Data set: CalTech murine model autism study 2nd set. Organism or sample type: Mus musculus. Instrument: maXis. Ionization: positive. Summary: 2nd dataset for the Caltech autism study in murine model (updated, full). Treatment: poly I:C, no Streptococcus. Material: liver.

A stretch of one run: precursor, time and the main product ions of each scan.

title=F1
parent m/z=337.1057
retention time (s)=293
# m/z | Intensität
99.077 | 7
131.002 | 7
175.062 | 9
182.994 | 9
215.186 | 12
233.021 | 7
244.987 | 8
245.066 | 9
249.022 | 10
253.072 | 7
254.205 | 8
265.072 | 8
279.074 | 10
279.140 | 11
289.042 | 7
293.129 | 8
299.202 | 31
304.100 | 14
312.139 | 7
313.153 | 8
335.126 | 10
337.105 | 100

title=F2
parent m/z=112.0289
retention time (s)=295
# m/z | Intensität
79.017 | 11
90.014 | 9
93.018 | 35
97.009 | 13
99.024 | 23
99.977 | 11
106.960 | 11
112.029 | 100

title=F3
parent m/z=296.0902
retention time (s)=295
# m/z | Intensität
111.120 | 15
123.051 | 9
127.048 | 9
131.019 | 11
159.070 | 9
175.091 | 12
184.050 | 9
186.018 | 11
200.993 | 10
220.099 | 17
228.108 | 12
231.090 | 9
232.160 | 11
233.139 | 9
252.089 | 10
256.268 | 9
269.035 | 10
272.006 | 13
278.082 | 82
284.067 | 9
294.178 | 13
296.091 | 100

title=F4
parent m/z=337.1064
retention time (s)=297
# m/z | Intensität
89.049 | 6
149.062 | 6
159.108 | 7
175.096 | 5
183.977 | 5
189.155 | 5
193.050 | 12
200.002 | 5
200.990 | 7
210.112 | 6
212.074 | 6
216.066 | 6
252.183 | 6
253.960 | 5
269.125 | 9
269.231 | 6
310.061 | 6
318.112 | 7
318.240 | 10
319.169 | 5
335.152 | 5
337.107 | 100

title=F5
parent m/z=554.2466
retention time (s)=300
# m/z | Intensität
86.094 | 2
237.001 | 2
263.142 | 2
312.140 | 2
350.850 | 2
421.817 | 2
428.129 | 2
492.224 | 2
500.221 | 5
501.218 | 3
504.204 | 2
507.225 | 2
512.236 | 2
518.229 | 8
519.236 | 7
524.247 | 2
536.237 | 23
537.238 | 7
538.271 | 2
552.142 | 2
552.280 | 2
554.248 | 100

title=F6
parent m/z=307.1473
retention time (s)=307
# m/z | Intensität
95.087 | 15
109.096 | 12
112.030 | 18
114.072 | 18
135.121 | 17
165.168 | 16
195.069 | 14
203.071 | 12
205.074 | 13
228.090 | 13
233.077 | 21
234.104 | 12
235.090 | 17
263.082 | 100
267.092 | 13
281.095 | 36
286.116 | 19
289.156 | 20
290.993 | 14
301.173 | 18
304.124 | 16
305.102 | 17

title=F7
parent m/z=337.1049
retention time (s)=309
# m/z | Intensität
83.088 | 8
126.092 | 4
140.055 | 6
147.059 | 5
167.088 | 6
192.104 | 5
203.096 | 6
205.078 | 9
215.081 | 7
219.023 | 10
247.132 | 7
254.005 | 5
285.033 | 6
286.127 | 9
296.131 | 8
297.134 | 7
299.090 | 5
318.129 | 9
320.168 | 4
322.177 | 8
335.113 | 6
337.106 | 100

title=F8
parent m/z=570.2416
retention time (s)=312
# m/z | Intensität
86.080 | 4
104.107 | 6
149.010 | 5
163.972 | 4
181.978 | 5
183.156 | 4
187.150 | 5
197.133 | 5
300.783 | 7
325.210 | 6
369.198 | 5
419.183 | 4
419.749 | 5
518.570 | 4
524.247 | 5
526.502 | 18
527.016 | 5
536.262 | 10
552.235 | 13
554.258 | 5
565.805 | 5
570.243 | 100

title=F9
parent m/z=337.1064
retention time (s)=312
# m/z | Intensität
84.046 | 5
86.097 | 7
127.090 | 10
149.133 | 8
150.976 | 9
166.122 | 9
178.126 | 9
196.141 | 6
201.009 | 7
222.093 | 6
247.086 | 8
253.984 | 6
271.207 | 9
300.065 | 7
307.149 | 8
311.140 | 7
317.214 | 7
321.036 | 7
331.046 | 6
331.211 | 6
335.233 | 8
337.107 | 100

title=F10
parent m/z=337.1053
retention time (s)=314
# m/z | Intensität
126.028 | 11
163.071 | 8
167.104 | 12
178.085 | 7
178.114 | 11
202.913 | 11
203.104 | 8
205.118 | 8
206.056 | 7
229.193 | 9
232.097 | 12
254.189 | 7
255.713 | 7
258.111 | 12
293.160 | 8
294.034 | 10
309.123 | 8
318.134 | 7
319.009 | 8
322.162 | 7
330.152 | 10
337.107 | 100

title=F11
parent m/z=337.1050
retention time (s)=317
# m/z | Intensität
109.067 | 13
118.093 | 7
123.081 | 10
129.024 | 7
147.030 | 9
153.077 | 7
187.087 | 7
192.042 | 6
199.969 | 7
207.010 | 6
208.098 | 9
211.061 | 9
246.066 | 8
272.040 | 7
279.876 | 12
282.897 | 6
297.132 | 8
308.888 | 10
318.123 | 7
335.173 | 12
335.221 | 6
337.108 | 100

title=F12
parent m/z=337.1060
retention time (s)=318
# m/z | Intensität
108.056 | 7
123.119 | 6
150.100 | 6
162.088 | 7
167.989 | 9
180.071 | 5
184.091 | 7
190.049 | 7
190.134 | 6
219.138 | 7
219.215 | 7
222.059 | 9
241.088 | 8
246.144 | 7
264.954 | 7
265.085 | 5
271.125 | 7
294.074 | 9
319.255 | 6
319.307 | 7
335.150 | 9
337.103 | 100

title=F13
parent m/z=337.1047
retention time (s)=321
# m/z | Intensität
99.045 | 8
119.085 | 6
161.113 | 7
169.011 | 5
170.104 | 9
178.059 | 11
184.991 | 7
191.116 | 5
194.030 | 10
206.877 | 7
213.138 | 5
229.965 | 5
255.987 | 7
259.162 | 5
263.008 | 13
263.995 | 5
276.122 | 7
277.038 | 7
312.051 | 7
312.127 | 11
335.070 | 7
337.106 | 100

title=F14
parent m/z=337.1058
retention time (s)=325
# m/z | Intensität
80.949 | 9
87.043 | 8
95.030 | 6
105.958 | 6
143.085 | 7
181.068 | 10
190.044 | 10
219.058 | 8
225.010 | 7
271.061 | 9
276.132 | 8
276.987 | 11
293.122 | 7
298.147 | 7
316.018 | 9
317.245 | 10
319.232 | 7
321.171 | 17
335.134 | 17
335.173 | 12
335.214 | 12
337.103 | 100

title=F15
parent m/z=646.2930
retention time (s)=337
# m/z | Intensität
120.080 | 3
275.118 | 5
301.672 | 3
342.128 | 3
356.994 | 3
367.162 | 3
493.820 | 4
499.139 | 3
500.214 | 8
536.240 | 8
537.244 | 3
554.247 | 100
555.249 | 37
556.248 | 9
557.430 | 5
558.255 | 4
560.270 | 4
572.261 | 10
573.227 | 3
573.272 | 5
644.002 | 6
644.036 | 4

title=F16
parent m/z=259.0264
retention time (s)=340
# m/z | Intensität
109.103 | 11
115.008 | 11
131.004 | 13
149.010 | 18
166.056 | 13
166.974 | 17
167.018 | 16
168.980 | 19
169.990 | 15
170.084 | 11
184.971 | 13
184.989 | 22
186.993 | 30
190.064 | 11
195.021 | 10
202.999 | 36
219.117 | 15
223.046 | 100
224.054 | 19
236.117 | 13
257.242 | 11
259.024 | 56

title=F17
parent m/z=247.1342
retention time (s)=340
# m/z | Intensität
88.074 | 32
106.088 | 16
149.094 | 19
161.069 | 17
168.973 | 10
177.093 | 15
178.098 | 20
190.086 | 15
191.073 | 16
191.803 | 17
200.805 | 15
204.077 | 33
205.087 | 15
215.850 | 23
219.135 | 17
222.972 | 15
228.066 | 13
228.235 | 33
229.230 | 15
239.976 | 15
240.898 | 15
247.134 | 100

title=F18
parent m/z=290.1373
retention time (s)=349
# m/z | Intensität
130.999 | 16
149.060 | 4
185.112 | 7
186.111 | 6
188.997 | 3
229.092 | 10
231.111 | 4
232.865 | 10
233.156 | 9
246.072 | 7
251.063 | 12
258.919 | 5
290.140 | 100

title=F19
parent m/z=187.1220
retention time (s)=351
# m/z | Intensität
137.986 | 8
145.957 | 10
149.053 | 11
156.066 | 8
163.122 | 6
173.118 | 8
181.019 | 6
181.977 | 6
183.015 | 7
187.120 | 100

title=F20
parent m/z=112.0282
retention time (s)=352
# m/z | Intensität
79.018 | 10
82.983 | 12
84.015 | 15
88.024 | 42
90.012 | 8
91.006 | 14
93.019 | 33
99.019 | 16
100.012 | 12
107.004 | 9
108.027 | 16
112.029 | 100

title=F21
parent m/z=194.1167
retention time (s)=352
# m/z | Intensität
89.062 | 44
93.019 | 54
112.028 | 49
134.974 | 44
135.043 | 71
138.053 | 100
147.029 | 42
148.978 | 31
165.058 | 41
166.081 | 36
167.097 | 49
169.997 | 44
175.029 | 32
187.029 | 34

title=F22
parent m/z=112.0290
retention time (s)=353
# m/z | Intensität
75.010 | 8
89.002 | 7
93.020 | 13
98.008 | 16
99.021 | 12
99.096 | 10
102.026 | 9
112.028 | 100

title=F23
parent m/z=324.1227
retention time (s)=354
# m/z | Intensität
116.987 | 4
119.015 | 3
125.110 | 3
127.033 | 3
149.011 | 5
153.131 | 5
166.045 | 3
175.034 | 3
187.146 | 4
237.083 | 3
243.084 | 4
246.003 | 4
264.984 | 4
269.099 | 3
270.001 | 5
281.136 | 4
284.989 | 4
286.969 | 5
293.028 | 3
308.037 | 3
322.049 | 9
324.120 | 100

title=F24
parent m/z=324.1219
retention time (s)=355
# m/z | Intensität
131.002 | 6
150.061 | 8
161.000 | 8
165.129 | 8
183.030 | 8
190.043 | 7
201.015 | 5
212.002 | 16
214.040 | 11
221.123 | 6
224.104 | 7
242.922 | 8
253.072 | 12
259.100 | 11
263.169 | 6
264.786 | 7
299.085 | 8
308.025 | 23
322.021 | 17
322.045 | 37
322.079 | 7
324.123 | 100

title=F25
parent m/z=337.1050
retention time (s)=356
# m/z | Intensität
131.005 | 8
149.011 | 10
153.967 | 12
176.112 | 6
179.091 | 9
193.994 | 6
240.052 | 7
242.952 | 10
261.983 | 7
262.107 | 8
263.248 | 13
276.881 | 6
280.038 | 8
282.017 | 7
283.769 | 7
292.172 | 8
299.249 | 9
310.162 | 6
317.224 | 9
335.202 | 11
335.232 | 12
337.106 | 100

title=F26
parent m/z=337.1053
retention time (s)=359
# m/z | Intensität
80.946 | 7
119.088 | 12
121.072 | 11
153.130 | 5
169.019 | 5
190.075 | 9
195.018 | 6
207.921 | 7
227.139 | 5
231.940 | 9
234.109 | 7
248.832 | 7
252.070 | 5
261.134 | 6
262.993 | 5
278.078 | 11
287.201 | 8
290.293 | 7
298.161 | 5
302.010 | 7
335.124 | 6
337.106 | 100

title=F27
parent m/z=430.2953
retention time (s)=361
# m/z | Intensität
97.116 | 7
135.001 | 6
135.079 | 5
141.096 | 6
146.020 | 7
149.009 | 5
164.076 | 6
184.037 | 7
215.131 | 6
279.180 | 5
291.144 | 6
316.197 | 7
329.992 | 6
337.263 | 7
351.108 | 8
355.257 | 9
356.812 | 7
368.130 | 6
371.986 | 6
414.331 | 5
428.268 | 8
430.295 | 100

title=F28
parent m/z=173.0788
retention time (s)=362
# m/z | Intensität
99.920 | 11
122.017 | 10
130.969 | 7
131.927 | 5
149.936 | 8
150.017 | 34
170.068 | 8
173.079 | 100

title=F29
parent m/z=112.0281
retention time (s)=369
# m/z | Intensität
75.010 | 7
84.015 | 11
89.002 | 13
93.019 | 28
98.007 | 18
99.017 | 8
106.018 | 16
108.959 | 9
110.016 | 8
112.028 | 100

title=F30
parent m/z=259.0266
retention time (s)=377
# m/z | Intensität
131.004 | 24
145.021 | 7
149.012 | 15
166.982 | 18
167.022 | 20
172.025 | 6
184.987 | 42
186.991 | 8
189.056 | 15
198.078 | 10
203.001 | 11
203.025 | 8
209.038 | 6
221.036 | 5
223.050 | 100
224.039 | 7
233.162 | 7
240.269 | 20
241.057 | 5
257.263 | 13
259.028 | 45

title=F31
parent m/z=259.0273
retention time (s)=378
# m/z | Intensität
83.084 | 10
98.104 | 7
109.100 | 9
131.003 | 25
141.095 | 9
141.997 | 11
149.008 | 29
163.136 | 6
167.021 | 31
167.984 | 9
168.976 | 14
184.987 | 62
203.005 | 8
204.998 | 29
216.113 | 6
223.047 | 100
224.051 | 9
229.057 | 8
231.063 | 10
240.269 | 35
243.099 | 10
259.026 | 56

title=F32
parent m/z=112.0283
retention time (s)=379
# m/z | Intensität
84.014 | 26
88.004 | 11
88.024 | 8
88.956 | 4
93.021 | 55
97.017 | 15
97.992 | 6
99.021 | 11
100.870 | 7
107.018 | 7
112.028 | 100

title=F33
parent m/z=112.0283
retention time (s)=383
# m/z | Intensität
75.012 | 10
75.042 | 9
82.949 | 5
93.019 | 15
97.002 | 8
99.017 | 15
102.026 | 11
107.012 | 8
112.028 | 100

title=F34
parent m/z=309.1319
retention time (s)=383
# m/z | Intensität
149.016 | 12
167.024 | 7
177.038 | 3
183.013 | 6
187.005 | 7
187.082 | 9
188.984 | 7
196.972 | 6
199.993 | 10
201.027 | 6
201.043 | 7
217.071 | 8
247.225 | 7
247.985 | 7
263.039 | 6
275.045 | 8
275.949 | 10
278.147 | 7
287.158 | 9
293.211 | 6
305.087 | 5
309.132 | 100

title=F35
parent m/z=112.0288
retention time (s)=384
# m/z | Intensität
81.068 | 4
90.015 | 8
93.020 | 14
97.030 | 8
99.020 | 19
103.024 | 7
112.028 | 100

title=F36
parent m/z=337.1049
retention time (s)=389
# m/z | Intensität
133.100 | 6
148.994 | 4
169.025 | 5
172.086 | 4
173.049 | 7
182.878 | 5
206.030 | 6
213.121 | 7
217.022 | 13
222.088 | 10
241.123 | 4
247.087 | 4
270.965 | 6
281.014 | 8
300.089 | 6
301.167 | 4
302.230 | 5
314.947 | 6
319.200 | 7
335.121 | 6
335.187 | 9
337.105 | 100

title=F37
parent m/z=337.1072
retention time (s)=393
# m/z | Intensität
129.078 | 9
142.076 | 4
177.120 | 4
191.068 | 6
193.122 | 5
193.979 | 5
209.133 | 6
215.069 | 5
246.899 | 7
249.145 | 5
261.147 | 4
263.012 | 9
283.209 | 6
290.161 | 5
298.163 | 8
299.102 | 4
300.200 | 5
301.215 | 5
306.003 | 7
307.170 | 6
317.194 | 6
337.105 | 100

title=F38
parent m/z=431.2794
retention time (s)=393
# m/z | Intensität
119.083 | 14
137.063 | 6
142.081 | 7
160.086 | 5
215.024 | 6
221.113 | 12
222.116 | 9
223.013 | 6
232.990 | 5
247.180 | 7
339.954 | 6
348.108 | 6
356.918 | 10
379.013 | 6
388.678 | 7
394.208 | 8
394.947 | 6
395.237 | 12
397.300 | 6
413.252 | 15
413.310 | 7
431.278 | 100

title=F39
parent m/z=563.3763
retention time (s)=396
# m/z | Intensität
184.072 | 6
185.080 | 3
213.090 | 3
222.960 | 3
299.319 | 3
342.925 | 3
351.953 | 3
366.921 | 3
389.985 | 4
395.335 | 10
396.345 | 4
413.348 | 8
424.103 | 3
431.944 | 4
446.915 | 3
473.679 | 4
484.386 | 3
516.183 | 3
532.342 | 3
542.331 | 3
544.408 | 3
563.380 | 100

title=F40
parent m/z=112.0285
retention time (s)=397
# m/z | Intensität
84.015 | 19
93.017 | 16
97.998 | 11
109.019 | 13
112.030 | 100

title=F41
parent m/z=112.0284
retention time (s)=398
# m/z | Intensität
84.015 | 31
90.018 | 19
93.019 | 44
97.011 | 18
98.009 | 19
99.013 | 13
100.021 | 14
100.996 | 11
106.022 | 12
109.019 | 14
112.029 | 100

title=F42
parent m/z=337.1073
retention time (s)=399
# m/z | Intensität
133.104 | 10
148.112 | 7
154.161 | 17
167.020 | 8
176.112 | 28
204.105 | 8
205.108 | 7
205.128 | 13
209.130 | 12
216.026 | 7
224.111 | 8
234.157 | 8
239.059 | 8
239.107 | 10
248.144 | 11
261.197 | 12
289.193 | 47
290.173 | 10
290.203 | 13
335.025 | 7
335.200 | 44
337.105 | 100

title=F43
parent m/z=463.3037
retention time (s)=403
# m/z | Intensität
133.096 | 7
157.088 | 9
160.083 | 7
197.016 | 8
203.153 | 10
208.960 | 8
209.131 | 7
210.141 | 9
211.146 | 12
224.086 | 7
253.200 | 42
266.200 | 7
269.197 | 10
271.208 | 57
286.055 | 8
290.139 | 8
301.949 | 8
388.828 | 8
444.361 | 9
446.313 | 7
447.327 | 8
463.309 | 100

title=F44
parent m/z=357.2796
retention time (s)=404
# m/z | Intensität
81.070 | 10
83.089 | 14
95.049 | 13
107.089 | 11
109.101 | 15
119.086 | 11
123.082 | 10
133.103 | 12
140.076 | 14
161.075 | 11
193.124 | 19
195.142 | 11
207.153 | 17
211.169 | 18
215.181 | 21
241.200 | 11
247.176 | 18
247.257 | 13
257.977 | 15
312.042 | 12
313.012 | 11
357.276 | 100

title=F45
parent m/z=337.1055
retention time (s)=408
# m/z | Intensität
134.059 | 11
139.022 | 6
148.114 | 13
165.110 | 6
176.105 | 25
204.107 | 10
215.012 | 6
221.128 | 7
233.138 | 6
240.955 | 6
244.996 | 6
246.909 | 9
255.141 | 9
259.114 | 10
261.198 | 24
289.106 | 9
289.156 | 6
289.190 | 57
290.192 | 9
317.185 | 9
335.197 | 63
337.107 | 100

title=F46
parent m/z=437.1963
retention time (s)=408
# m/z | Intensität
159.086 | 5
161.133 | 7
167.021 | 4
182.951 | 5
226.999 | 5
266.966 | 5
292.899 | 8
299.869 | 4
303.236 | 4
312.947 | 5
338.112 | 4
342.030 | 5
345.092 | 4
379.149 | 6
379.180 | 5
388.221 | 5
399.168 | 5
407.415 | 6
434.034 | 5
435.229 | 27
435.312 | 5
437.194 | 100

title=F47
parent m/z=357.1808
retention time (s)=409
# m/z | Intensität
121.104 | 12
131.084 | 17
133.034 | 18
169.123 | 14
181.001 | 11
184.075 | 12
204.993 | 10
219.175 | 12
245.222 | 11
247.020 | 11
266.048 | 16
269.080 | 12
273.064 | 16
283.120 | 11
287.104 | 21
297.140 | 11
309.162 | 11
318.155 | 14
323.078 | 24
335.105 | 18
355.176 | 17
357.180 | 100

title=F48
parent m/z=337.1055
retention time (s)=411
# m/z | Intensität
83.085 | 8
111.115 | 11
135.054 | 9
145.056 | 16
176.106 | 18
179.040 | 9
194.995 | 9
217.043 | 9
219.122 | 10
241.118 | 11
250.991 | 11
254.876 | 18
278.992 | 9
289.190 | 20
292.124 | 12
295.138 | 8
296.149 | 9
297.021 | 9
323.250 | 8
335.079 | 10
335.199 | 11
337.107 | 100

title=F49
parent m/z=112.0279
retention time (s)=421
# m/z | Intensität
78.998 | 9
83.084 | 9
84.016 | 18
88.005 | 10
90.012 | 8
93.021 | 58
93.099 | 8
97.027 | 12
97.994 | 7
98.010 | 6
99.016 | 7
100.012 | 8
112.028 | 100

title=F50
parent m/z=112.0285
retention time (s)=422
# m/z | Intensität
84.016 | 9
88.022 | 4
93.020 | 47
97.025 | 16
98.971 | 5
99.022 | 9
107.013 | 15
109.030 | 8
110.015 | 10
112.029 | 100

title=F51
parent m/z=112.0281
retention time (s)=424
# m/z | Intensität
75.009 | 10
78.998 | 11
84.017 | 12
88.005 | 12
88.025 | 9
93.020 | 16
97.021 | 10
98.013 | 12
100.024 | 14
110.019 | 5
112.029 | 100

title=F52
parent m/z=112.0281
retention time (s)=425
# m/z | Intensität
75.007 | 16
84.013 | 15
86.972 | 12
88.023 | 12
90.014 | 19
93.019 | 100
97.031 | 13
97.995 | 18
99.022 | 19
104.986 | 15
106.018 | 16
109.022 | 51
110.007 | 16
112.026 | 52

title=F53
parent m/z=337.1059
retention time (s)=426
# m/z | Intensität
85.063 | 8
101.063 | 6
109.103 | 10
148.999 | 8
157.099 | 6
195.116 | 6
195.202 | 6
215.108 | 6
225.059 | 6
234.151 | 12
261.024 | 8
263.122 | 6
279.231 | 6
288.041 | 6
290.033 | 6
290.143 | 7
310.068 | 6
316.916 | 8
317.206 | 9
318.175 | 7
318.915 | 9
337.110 | 100

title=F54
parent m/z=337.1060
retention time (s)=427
# m/z | Intensität
135.001 | 7
149.011 | 8
153.090 | 10
158.019 | 8
159.071 | 13
174.139 | 8
188.012 | 7
199.106 | 14
204.003 | 8
219.019 | 8
239.148 | 10
244.888 | 8
295.887 | 8
301.202 | 9
303.147 | 7
306.162 | 14
313.722 | 9
318.889 | 11
329.117 | 7
335.219 | 22
335.405 | 14
337.103 | 100

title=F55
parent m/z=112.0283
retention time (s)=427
# m/z | Intensität
88.006 | 9
89.002 | 5
90.023 | 8
93.020 | 15
98.000 | 7
99.019 | 21
100.012 | 14
103.024 | 5
106.013 | 14
109.020 | 17
112.029 | 100

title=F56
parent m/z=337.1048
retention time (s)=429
# m/z | Intensität
83.086 | 11
89.058 | 8
164.985 | 11
203.058 | 9
212.029 | 9
219.056 | 9
241.057 | 15
245.122 | 8
249.096 | 9
263.001 | 10
275.005 | 9
281.957 | 20
286.217 | 9
298.065 | 10
306.024 | 14
316.887 | 11
319.223 | 8
321.169 | 9
321.224 | 11
335.218 | 16
335.263 | 10
337.109 | 100

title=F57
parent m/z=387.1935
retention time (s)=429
# m/z | Intensität
99.082 | 8
116.073 | 7
130.052 | 19
174.893 | 9
175.015 | 32
241.192 | 10
249.087 | 8
259.021 | 10
275.027 | 11
275.065 | 20
276.974 | 8
285.186 | 8
314.044 | 11
331.134 | 49
347.208 | 8
348.205 | 9
349.279 | 8
350.935 | 9
357.670 | 9
385.218 | 10
385.285 | 10
387.193 | 100

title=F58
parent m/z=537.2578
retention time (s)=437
# m/z | Intensität
81.033 | 5
107.086 | 4
119.085 | 100
120.074 | 5
120.093 | 11
123.054 | 84
124.059 | 5
133.067 | 4
135.081 | 36
147.066 | 4
184.071 | 7
231.087 | 4
282.142 | 6
415.212 | 45
416.217 | 18
438.208 | 5
439.212 | 4
448.445 | 5
452.725 | 4
502.263 | 4
534.369 | 4
534.390 | 6

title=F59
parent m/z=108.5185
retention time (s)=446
# m/z | Intensität
81.183 | 11
95.512 | 11
97.009 | 10
98.512 | 100
99.507 | 14
105.525 | 14
106.518 | 9

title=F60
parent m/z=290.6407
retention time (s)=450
# m/z | Intensität
104.999 | 35
129.056 | 36
131.086 | 53
147.118 | 45
149.134 | 58
156.098 | 62
164.995 | 38
172.940 | 31
182.990 | 38
190.109 | 58
191.076 | 36
195.050 | 33
213.055 | 44
216.986 | 55
220.029 | 36
227.077 | 33
237.044 | 42
240.096 | 100
241.105 | 35
243.191 | 33
247.108 | 33
252.099 | 51
